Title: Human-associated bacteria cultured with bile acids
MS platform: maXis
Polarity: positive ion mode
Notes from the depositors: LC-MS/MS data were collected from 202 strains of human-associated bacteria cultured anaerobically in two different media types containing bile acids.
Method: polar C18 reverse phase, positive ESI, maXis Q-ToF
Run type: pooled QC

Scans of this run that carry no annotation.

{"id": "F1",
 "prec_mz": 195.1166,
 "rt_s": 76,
 "peaks": [[82.9321, 54], [84.9579, 47], [107.0495, 203], [107.9559, 60], [116.9759, 75], [118.9507, 60], [121.0628, 120], [135.0433, 1000], [136.0519, 71], [136.9339, 270], [154.9410, 83], [155.0867, 71], [160.9247, 81], [168.9184, 73], [172.9519, 116], [174.9828, 129], [182.9153, 64], [183.9130, 75], [190.9261, 54]]}

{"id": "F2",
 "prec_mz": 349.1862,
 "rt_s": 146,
 "peaks": [[84.9595, 472], [86.0613, 750], [92.8997, 458], [96.0915, 833], [114.9706, 486], [117.0676, 486], [118.9417, 653], [120.0807, 625], [131.0843, 639], [136.9346, 542], [140.0667, 527], [155.0023, 472], [195.0100, 653], [198.9048, 597], [207.0834, 722], [220.9621, 542], [227.1020, 639], [228.8799, 1000], [260.8717, 458], [272.8544, 611], [307.2425, 889], [325.0802, 583]]}

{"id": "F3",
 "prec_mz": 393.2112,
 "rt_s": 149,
 "peaks": [[97.9652, 96], [111.0530, 92], [124.9294, 77], [161.0479, 102], [169.9589, 194], [182.9752, 92], [189.0580, 98], [203.9395, 85], [211.0653, 79], [248.8833, 94], [248.9940, 104], [252.0268, 75], [255.9100, 130], [265.0295, 73], [279.9814, 104], [281.1748, 73], [282.9629, 70], [287.1066, 98], [327.9430, 136], [355.3134, 100], [356.8340, 73], [393.2118, 1000]]}

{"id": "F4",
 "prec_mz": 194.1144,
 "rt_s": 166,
 "peaks": [[79.0516, 70], [85.9418, 55], [96.9499, 73], [97.9399, 107], [98.9952, 75], [107.0496, 699], [117.9125, 83], [123.9608, 77], [131.0801, 81], [133.9834, 102], [135.0441, 1000], [136.0509, 120], [136.8910, 90], [137.1520, 73], [137.9657, 92], [154.9413, 56], [154.9649, 56], [168.9207, 66], [171.0308, 88], [176.0750, 79], [178.9106, 92], [186.9363, 56]]}

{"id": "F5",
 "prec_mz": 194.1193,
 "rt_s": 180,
 "peaks": [[79.0539, 70], [82.9813, 67], [84.9604, 62], [98.0615, 58], [98.9873, 57], [107.0485, 528], [108.0509, 137], [116.9997, 80], [131.9298, 97], [134.9409, 92], [135.0436, 1000], [136.0473, 173], [137.0557, 82], [138.9662, 48], [139.0900, 78], [145.0168, 87], [150.9407, 50], [152.9821, 65], [166.1157, 60], [168.9398, 43], [176.0297, 52], [194.1197, 180]]}

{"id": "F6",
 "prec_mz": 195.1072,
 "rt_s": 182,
 "peaks": [[98.0621, 102], [106.9915, 81], [107.0485, 431], [108.0486, 63], [110.9734, 61], [113.9654, 94], [115.0536, 33], [123.0895, 72], [124.1139, 38], [125.9708, 88], [134.0817, 53], [135.0436, 1000], [136.0493, 103], [138.0446, 69], [147.0492, 64], [154.0715, 52], [161.9626, 102], [174.9882, 69], [176.9869, 64], [183.0086, 75], [185.0512, 61]]}

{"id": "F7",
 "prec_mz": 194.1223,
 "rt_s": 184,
 "peaks": [[84.9598, 123], [85.0376, 71], [85.9476, 80], [89.9376, 61], [96.9925, 88], [98.9875, 47], [104.0620, 64], [107.0204, 61], [107.0503, 604], [131.9402, 118], [131.9783, 81], [135.0447, 1000], [136.0489, 78], [136.9302, 61], [141.9717, 55], [143.9979, 69], [155.9744, 59], [165.9419, 83], [175.9067, 92], [176.0716, 66], [184.9332, 78]]}

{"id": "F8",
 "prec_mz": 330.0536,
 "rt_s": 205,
 "peaks": [[108.0456, 855], [127.0505, 567], [156.0140, 1000], [156.0753, 433], [157.0776, 533], [162.1073, 622], [171.0442, 522], [206.9268, 478], [213.0020, 578], [215.9778, 467], [230.9310, 578], [245.1154, 567], [248.9221, 567], [259.0822, 711], [267.0904, 511], [277.1076, 811], [280.0665, 522], [303.1170, 489], [311.0786, 645], [323.8670, 511], [325.0839, 433], [326.9657, 444]]}

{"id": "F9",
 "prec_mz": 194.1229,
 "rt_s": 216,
 "peaks": [[79.0560, 79], [80.9736, 68], [82.0660, 74], [82.9350, 169], [107.0472, 853], [108.0529, 129], [115.9572, 64], [118.0775, 110], [123.9614, 79], [127.0863, 88], [135.0435, 1000], [136.9339, 105], [138.9680, 70], [145.9169, 98], [149.0426, 88], [150.9321, 64], [154.9832, 85], [167.9719, 81], [174.8779, 76], [179.9063, 74], [184.9347, 87], [194.1205, 81]]}

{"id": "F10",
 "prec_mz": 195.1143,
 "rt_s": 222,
 "peaks": [[80.9462, 78], [84.9571, 69], [91.0557, 46], [95.0468, 59], [97.0062, 70], [97.9898, 60], [107.0498, 672], [134.8954, 47], [135.0430, 1000], [136.0348, 85], [136.0552, 62], [138.0686, 47], [152.9520, 56], [154.0744, 108], [154.1271, 39], [156.9759, 69], [170.0577, 53], [170.9179, 69], [172.9546, 47], [175.0774, 46], [187.0251, 35], [192.8878, 47]]}

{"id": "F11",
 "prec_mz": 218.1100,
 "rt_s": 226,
 "peaks": [[92.9046, 130], [97.9885, 77], [115.9232, 68], [119.0880, 75], [144.9921, 75], [146.9618, 73], [148.1154, 75], [154.8754, 57], [157.1005, 82], [164.9178, 68], [172.9449, 73], [177.9705, 89], [178.9577, 86], [191.0734, 57], [202.0778, 1000], [203.0855, 759], [204.0956, 86], [215.0873, 102], [218.1060, 636]]}

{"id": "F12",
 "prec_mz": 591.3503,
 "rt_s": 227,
 "peaks": [[105.0707, 28], [117.0715, 30], [191.0854, 34], [233.1330, 188], [234.1387, 22], [278.1913, 1000], [279.1958, 198], [280.1940, 37]]}

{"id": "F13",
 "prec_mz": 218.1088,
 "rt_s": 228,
 "peaks": [[87.9858, 108], [90.9005, 84], [105.9420, 100], [112.9883, 84], [115.0074, 115], [115.9444, 143], [132.9287, 154], [133.9247, 97], [139.0717, 74], [143.8629, 80], [151.9383, 119], [154.9314, 76], [161.0665, 87], [177.0665, 104], [178.0764, 143], [191.0898, 126], [202.0760, 697], [203.0833, 1000], [204.0913, 110], [215.0937, 108], [216.0941, 136], [218.1053, 680]]}

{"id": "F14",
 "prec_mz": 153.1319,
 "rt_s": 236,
 "peaks": [[77.0382, 457], [98.0878, 400], [103.9581, 381], [112.9101, 352], [118.0285, 1000], [119.9506, 590], [125.1039, 857], [127.0843, 362]]}

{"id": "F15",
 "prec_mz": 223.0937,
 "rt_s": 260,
 "peaks": [[97.9420, 88], [98.9617, 71], [101.9488, 75], [106.0379, 105], [115.9542, 98], [118.9259, 75], [119.0498, 66], [121.0299, 562], [126.9697, 71], [128.9370, 102], [132.9622, 75], [136.9290, 79], [139.8864, 70], [141.9334, 66], [148.9014, 109], [149.0232, 1000], [158.9673, 102], [172.9581, 96], [197.1584, 102], [198.9352, 70], [206.9219, 75], [214.9430, 86]]}

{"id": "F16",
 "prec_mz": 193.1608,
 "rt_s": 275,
 "peaks": [[77.0378, 67], [88.9524, 69], [92.9016, 72], [95.0436, 91], [97.9897, 111], [107.0487, 590], [115.0039, 60], [118.9191, 58], [121.0494, 49], [123.9543, 67], [135.0443, 1000], [136.0476, 60], [147.9574, 62], [148.0917, 60], [150.9739, 63], [152.9030, 67], [168.9249, 84], [168.9582, 74], [178.1333, 39], [181.8998, 69], [187.9344, 72], [188.9173, 39]]}

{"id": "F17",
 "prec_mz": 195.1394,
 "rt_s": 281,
 "peaks": [[84.9617, 50], [91.0509, 112], [98.9896, 65], [99.0474, 70], [107.0492, 479], [107.9599, 55], [115.9574, 88], [117.9336, 50], [117.9982, 62], [126.9365, 46], [135.0441, 1000], [136.0466, 122], [140.1046, 61], [140.9538, 90], [146.9895, 64], [149.1053, 27], [151.0764, 52], [183.9115, 86], [186.9403, 69]]}

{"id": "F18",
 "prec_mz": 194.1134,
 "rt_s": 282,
 "peaks": [[77.0388, 70], [79.0545, 49], [89.0578, 48], [97.9894, 43], [100.9310, 44], [106.0715, 48], [107.0491, 425], [108.0486, 64], [108.9565, 60], [109.0706, 41], [118.9664, 44], [125.9643, 50], [133.1009, 49], [135.0427, 1000], [143.9237, 43], [145.0552, 56], [149.0022, 64], [163.0432, 53], [165.9019, 56], [167.0813, 53], [175.1473, 72], [184.8684, 43]]}

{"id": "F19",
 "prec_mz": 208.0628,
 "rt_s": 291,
 "peaks": [[84.9582, 746], [89.9926, 522], [98.0587, 672], [104.9798, 492], [116.9191, 657], [125.9145, 478], [125.9877, 716], [136.9592, 537], [140.9661, 672], [144.9282, 627], [149.0171, 492], [149.0607, 448], [152.0434, 597], [167.9198, 627], [172.7917, 299], [174.9851, 940], [181.1330, 373], [184.9709, 1000], [197.0592, 627]]}

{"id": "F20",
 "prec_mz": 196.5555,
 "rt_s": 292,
 "peaks": [[81.0694, 146], [84.9582, 339], [91.0556, 307], [107.0483, 211], [110.9736, 132], [118.0331, 107], [120.9502, 182], [120.9783, 104], [128.9504, 157], [135.0422, 1000], [136.0551, 146], [137.9601, 146], [146.9570, 121], [149.0576, 143], [153.0649, 229], [174.9730, 157], [181.0629, 221], [184.9142, 96], [194.1159, 143]]}

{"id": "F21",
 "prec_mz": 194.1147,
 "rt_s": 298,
 "peaks": [[84.9611, 134], [91.0588, 85], [95.0501, 70], [98.9862, 71], [102.0156, 79], [107.0488, 907], [108.0503, 137], [110.0518, 68], [118.9257, 100], [131.9500, 131], [135.0445, 1000], [136.0058, 66], [140.9523, 76], [143.9501, 81], [151.9458, 70], [154.0707, 58], [155.0380, 88], [162.9625, 87], [170.9130, 70], [174.9021, 62], [188.9231, 68], [194.1158, 120]]}

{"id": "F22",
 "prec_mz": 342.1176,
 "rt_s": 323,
 "peaks": [[158.0962, 20], [212.1060, 38], [268.0971, 1000], [269.0996, 183], [270.1021, 33], [286.1051, 21], [314.0858, 78], [319.0998, 43], [328.1039, 116], [333.1138, 39], [342.1174, 151]]}

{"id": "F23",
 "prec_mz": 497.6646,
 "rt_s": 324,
 "peaks": [[268.0976, 939], [269.0999, 127], [286.1090, 55], [326.0475, 21], [326.0887, 21], [327.0834, 175], [328.0860, 55], [329.0833, 21], [336.1240, 26], [340.1027, 75], [341.0982, 1000], [342.0409, 25], [342.1019, 273], [343.0978, 64], [370.0742, 291], [371.0772, 71], [386.0687, 305], [387.0736, 60], [388.0708, 38], [414.1004, 41]]}

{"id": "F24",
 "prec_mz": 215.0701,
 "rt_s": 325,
 "peaks": [[75.9214, 114], [84.9953, 526], [103.0076, 424], [106.9983, 93], [113.9288, 91], [113.9643, 278], [121.0170, 362], [131.9311, 172], [131.9759, 131], [140.1457, 93], [149.9409, 237], [154.0736, 90], [163.0741, 101], [184.1151, 418], [188.8568, 88], [190.0487, 116], [196.1120, 91], [199.0579, 103], [201.9274, 88], [212.1058, 1000], [213.1048, 188], [215.0734, 78]]}

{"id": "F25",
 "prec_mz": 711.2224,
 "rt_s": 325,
 "peaks": [[336.1202, 137], [337.1255, 53], [370.0582, 29], [388.0683, 48], [398.0919, 651], [399.0946, 164], [416.1016, 1000], [417.1057, 216], [418.1057, 46], [420.0954, 22], [711.2246, 26]]}

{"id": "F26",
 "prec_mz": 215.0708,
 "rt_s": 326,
 "peaks": [[82.9806, 285], [84.9962, 565], [97.9954, 410], [98.9887, 330], [103.0062, 785], [113.9658, 380], [116.9988, 275], [118.9657, 235], [121.0161, 640], [131.9303, 910], [133.9292, 245], [161.0968, 290], [162.0141, 255], [163.0326, 335], [184.1131, 995], [186.0588, 290], [190.0490, 330], [196.1129, 235], [200.0391, 260], [204.0648, 930], [212.1075, 1000], [213.1131, 395]]}

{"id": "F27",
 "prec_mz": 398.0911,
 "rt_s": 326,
 "peaks": [[240.0676, 200], [256.0668, 82], [258.0812, 228], [268.0970, 244], [269.1026, 78], [276.0862, 255], [280.0617, 147], [294.1026, 202], [298.0754, 600], [299.0773, 117], [310.0753, 103], [316.0876, 688], [319.0945, 78], [328.0869, 229], [334.0948, 1000], [335.0963, 96], [336.1214, 339], [337.1271, 177], [346.0974, 168], [370.0644, 128], [388.0639, 115], [398.0892, 438]]}

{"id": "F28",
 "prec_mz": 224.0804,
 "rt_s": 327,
 "peaks": [[79.0515, 148], [84.9625, 433], [113.9625, 1000], [115.9623, 213], [121.0198, 175], [130.0105, 175], [131.9781, 361], [137.9610, 289], [140.9967, 171], [141.9588, 285], [141.9956, 243], [146.9428, 255], [155.9579, 156], [172.1119, 228], [173.9863, 167], [181.0435, 163], [183.0286, 194], [184.1041, 175], [191.0291, 182], [212.1081, 182], [215.1173, 182], [222.1099, 266]]}

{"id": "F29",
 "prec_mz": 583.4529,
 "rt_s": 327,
 "peaks": [[186.2206, 73], [227.9219, 31], [232.9965, 39], [268.0957, 68], [270.3168, 1000], [271.1183, 41], [271.3146, 106], [282.0981, 31], [314.1313, 40], [336.1179, 118], [372.0848, 40], [419.0633, 44], [423.0602, 35], [438.9905, 34], [451.8527, 31], [459.0639, 31], [465.8597, 31], [468.8969, 31], [482.1041, 32], [483.4019, 36], [505.7073, 34], [524.2079, 34]]}

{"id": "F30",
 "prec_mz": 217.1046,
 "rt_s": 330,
 "peaks": [[84.9952, 94], [90.9007, 155], [98.9887, 109], [122.0583, 89], [125.0093, 135], [130.9288, 115], [133.9245, 102], [137.9740, 102], [149.9430, 94], [150.9321, 171], [153.9402, 97], [154.9675, 142], [156.9594, 89], [163.9360, 137], [176.0941, 140], [180.0819, 109], [184.1122, 458], [185.1110, 97], [197.0911, 102], [211.1015, 109], [212.1077, 1000], [213.0558, 107]]}
